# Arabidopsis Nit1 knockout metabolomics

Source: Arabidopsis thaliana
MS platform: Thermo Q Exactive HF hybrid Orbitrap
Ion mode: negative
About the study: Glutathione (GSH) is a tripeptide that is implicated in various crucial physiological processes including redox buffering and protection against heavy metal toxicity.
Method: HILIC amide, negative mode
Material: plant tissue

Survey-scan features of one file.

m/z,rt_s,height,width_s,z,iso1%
450.1553,484,4.1e5,2,1,18
216.0622,484,3.3e5,2,-,-
351.0700,485,1.6e6,5,1,8
310.0571,485,1.3e6,4,1,17
266.0672,486,3.0e5,3,1,26
234.0805,486,3.0e5,3,-,-
78.9577,487,2.4e6,3,-,-
278.0341,487,4.6e5,2,-,-
427.1172,487,3.3e5,2,-,-
356.9524,487,3.0e5,4,-,-
202.0352,487,4.9e6,5,1,7
250.0391,487,2.2e6,6,1,8
129.0182,487,1.8e6,7,1,6
225.0038,487,1.3e6,11,1,12
133.0419,487,6.9e5,7,-,-
184.0244,487,6.2e5,5,-,-
255.0002,487,5.7e5,9,-,-
244.9597,487,4.8e5,4,-,-
209.0568,487,4.4e5,2,-,-
190.9509,487,3.5e5,4,-,-
234.0439,487,3.5e5,2,-,-
99.0075,487,3.3e5,5,-,-
156.0293,487,3.2e5,5,-,-
375.0601,487,3.0e5,2,-,-
171.0403,487,2.9e5,11,-,-
291.0479,487,2.8e5,4,-,-
76.2609,487,2.8e5,5,-,-
74.0234,488,2.9e6,2,-,-
295.1035,488,1.8e6,3,1,15
89.0231,488,1.2e6,6,-,-
180.0586,488,8.6e5,4,1,20
419.1410,488,8.3e5,3,1,20
375.1145,488,7.6e5,3,1,15
307.0600,488,6.3e5,5,-,-
259.0913,488,5.3e5,4,-,-
167.0437,488,5.1e5,4,-,-
285.0858,488,4.4e5,3,-,-
233.0777,488,4.0e5,2,-,-
237.0615,488,3.6e5,5,-,-
252.0256,488,3.1e5,4,-,-
209.0119,488,2.9e5,4,-,-
165.0314,488,2.9e5,4,-,-
402.1620,488,2.9e5,3,-,-
358.1358,488,2.7e5,3,-,-
163.0240,488,8.1e5,5,-,-
204.0872,488,7.9e5,4,-,-
133.0398,488,6.9e5,4,-,-
103.0025,489,1.6e6,5,-,-
347.0386,489,1.2e6,5,-,-
72.9918,489,1.1e6,3,-,-
320.0543,489,9.8e5,2,-,-
160.0607,489,9.6e5,3,-,-
321.0588,489,8.7e5,5,-,-
132.9861,489,8.6e5,4,-,-
204.0509,489,6.7e5,2,-,-
189.0035,489,6.6e5,2,-,-
230.0432,489,6.0e5,3,-,-
72.0078,489,5.6e5,3,-,-
207.0141,489,4.1e5,2,-,-
88.9868,489,3.3e5,4,-,-
186.0377,489,3.1e5,7,-,-
160.0243,489,1.9e6,2,1,5
370.0993,489,1.0e6,3,1,17
215.0228,489,9.2e5,4,-,-
203.1033,489,5.2e5,3,-,-
272.0179,489,4.9e5,2,-,-
304.0340,489,3.2e5,2,-,-
568.0842,489,3.2e5,2,-,-
326.0732,489,3.1e5,3,-,-
248.0233,490,3.6e5,5,-,-
101.0232,490,3.3e6,2,1,5
131.0339,490,3.0e6,4,-,-
243.0622,490,2.8e6,3,1,10
205.0350,490,1.5e6,2,-,-
286.0570,490,6.4e5,2,-,-
319.0309,490,5.9e5,5,-,-
471.0993,490,3.8e5,9,-,-
441.0887,490,3.7e5,2,-,-
201.0988,490,3.6e5,3,-,-
427.0731,490,3.2e5,8,-,-
94.9796,491,1.2e6,2,-,-
237.0073,491,8.8e5,6,-,-
377.0493,491,3.6e5,3,-,-
265.0566,492,3.6e5,3,-,-
91.0024,493,1.8e6,20,-,-
132.0656,493,3.0e6,4,1,6
210.0074,494,3.2e6,2,1,6
124.0062,494,1.6e6,1,-,-
166.0171,494,1.3e6,2,-,-
231.0985,494,1.2e6,4,1,10
224.0772,494,3.6e5,5,-,-
225.0613,494,3.2e5,5,-,-
159.0766,494,2.7e5,3,-,-
160.0606,495,3.3e6,3,1,6
204.0509,495,7.5e5,3,-,-
300.0726,495,5.8e5,3,1,14
256.0827,495,4.5e5,3,1,11
271.0687,495,3.9e5,3,1,11
232.0460,495,2.8e5,3,-,-
129.0182,495,8.8e5,3,-,-
